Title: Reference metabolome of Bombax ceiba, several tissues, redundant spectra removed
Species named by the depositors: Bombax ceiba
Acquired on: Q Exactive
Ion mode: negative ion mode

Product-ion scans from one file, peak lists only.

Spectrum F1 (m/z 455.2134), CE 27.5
59.0125;75 71.0126;39 73.0282;19 83.0126;15 85.0282;23 101.0233;52 113.0233;17 249.1342;85 395.1922;100 396.1958;14

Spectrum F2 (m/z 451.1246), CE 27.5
59.0125;18 71.0126;14 81.0333;12 95.0490;12 123.0442;19 125.0234;35 167.0341;64 209.0449;42 331.0821;100 361.0928;23

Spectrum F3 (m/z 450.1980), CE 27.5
61.9870;100 125.0234;4 167.0341;12 168.0375;6 197.0448;2 330.0695;2

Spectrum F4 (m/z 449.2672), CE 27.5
78.9578;13 110.9841;10 167.0106;13 185.0214;3 281.2484;100 282.2518;11 449.2674;18

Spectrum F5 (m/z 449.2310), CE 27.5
78.9578;52 96.9685;6 152.9949;100 161.0236;3 171.0055;4 449.2297;11

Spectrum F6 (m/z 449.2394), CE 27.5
59.0125;100 71.0126;35 73.0282;9 85.0283;15 89.0233;16 101.0233;26 113.0234;16 161.0447;22 167.0337;7 389.2182;34

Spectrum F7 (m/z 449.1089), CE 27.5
81.0333;9 99.0440;8 117.0335;8 125.0234;27 167.0341;100 168.0375;5 197.0449;22 235.0245;5 287.0777;7 329.0666;15

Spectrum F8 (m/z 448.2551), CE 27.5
59.0125;4 61.9870;100 78.9577;5 152.9950;7 161.0233;4

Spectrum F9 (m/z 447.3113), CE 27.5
59.0125;5 61.9870;1 71.0124;1 78.9577;1 89.0232;1 211.1331;7 253.0926;1 279.2328;1 327.0508;1 447.3114;100

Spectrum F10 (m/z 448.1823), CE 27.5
59.0126;4 61.9870;100

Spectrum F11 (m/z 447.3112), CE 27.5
59.0125;2 78.9578;1 97.0647;1 161.0234;1 211.1333;3 279.2332;1 299.2014;1 429.3000;1 447.3114;100

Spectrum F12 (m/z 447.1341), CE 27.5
59.0125;2 61.9870;3 78.9577;45 96.9684;3 148.9999;20 152.9948;7 158.9243;2 179.0105;3 431.1020;3 447.1341;100

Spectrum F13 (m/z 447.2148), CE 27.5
59.0125;3 78.9577;53 96.9684;7 152.9949;100 153.9982;2 171.0056;4 211.1333;3 447.2151;13

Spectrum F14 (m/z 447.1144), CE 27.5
59.0124;4 71.0124;3 85.0283;1 99.0077;1 108.0206;33 109.0286;5 152.0107;38 153.0155;1 161.0445;1 447.1145;100

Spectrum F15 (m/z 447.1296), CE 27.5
91.0177;15 108.0205;19 109.0288;4 123.0077;6 135.0078;14 137.0234;4 152.0106;17 243.0659;100 244.0693;9 447.1301;3

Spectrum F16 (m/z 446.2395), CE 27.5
59.0125;58 61.9870;64 70.0867;11 71.0124;7 78.9579;5 89.0232;8 101.0234;6 183.1386;6 211.1334;100 253.0925;11

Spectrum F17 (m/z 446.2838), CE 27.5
59.0125;100 60.0159;10 61.9871;4 78.9578;68 96.9684;5 148.9999;20 152.9949;40 211.1334;9 311.2231;7 312.2260;12

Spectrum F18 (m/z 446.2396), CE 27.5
59.0125;35 61.9871;73 78.9578;100 96.9684;7 149.0000;44 152.9951;23 158.9247;4 179.0105;5 312.2263;5 431.1041;6

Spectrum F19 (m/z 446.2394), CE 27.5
59.0125;97 60.0160;10 61.9870;100 71.0978;4 152.9950;5 211.1333;5 227.7643;2 294.2157;3 311.2232;4 312.2273;13

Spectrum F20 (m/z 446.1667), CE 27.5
59.0125;15 61.9870;100 133.0285;5 165.0185;7 284.0330;9 297.0406;9 298.0478;5 299.0561;12 327.0507;63 357.0610;12

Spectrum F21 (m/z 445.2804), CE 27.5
59.0125;100 91.0386;6 311.2228;20 312.2280;3

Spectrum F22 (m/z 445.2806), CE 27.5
59.0125;100 293.2131;4 311.2229;14

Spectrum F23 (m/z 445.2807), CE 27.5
59.0125;100 61.9870;32 91.0388;2 125.0960;4 311.2228;17

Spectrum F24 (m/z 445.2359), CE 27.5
78.9577;19 110.9842;12 167.0107;15 185.0217;4 277.2172;100 278.2206;11 445.2359;19

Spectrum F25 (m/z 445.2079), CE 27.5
59.0125;100 71.0125;53 73.0282;9 85.0283;17 89.0232;33 101.0233;29 113.0233;21 119.0339;14 161.0446;28 205.1228;55

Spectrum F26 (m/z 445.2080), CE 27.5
59.0125;100 71.0126;21 85.0282;4 89.0232;33 101.0232;12 113.0231;8 119.0339;14 161.0445;4 179.0554;19 209.1177;4

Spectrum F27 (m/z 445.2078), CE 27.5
59.0125;100 71.0125;16 89.0232;26 101.0233;9 113.0233;7 119.0339;11 141.0007;4 161.0446;3 173.0270;6 179.0555;14

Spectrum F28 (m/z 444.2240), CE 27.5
59.0125;9 61.9871;100

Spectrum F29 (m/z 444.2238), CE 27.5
59.0125;11 61.9870;100 78.9578;3 152.9949;3

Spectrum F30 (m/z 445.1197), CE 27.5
59.0125;7 69.9187;3 71.0125;4 75.0074;72 89.0232;5 101.0235;2 103.0025;100 104.0341;3 179.0549;2 341.1085;10
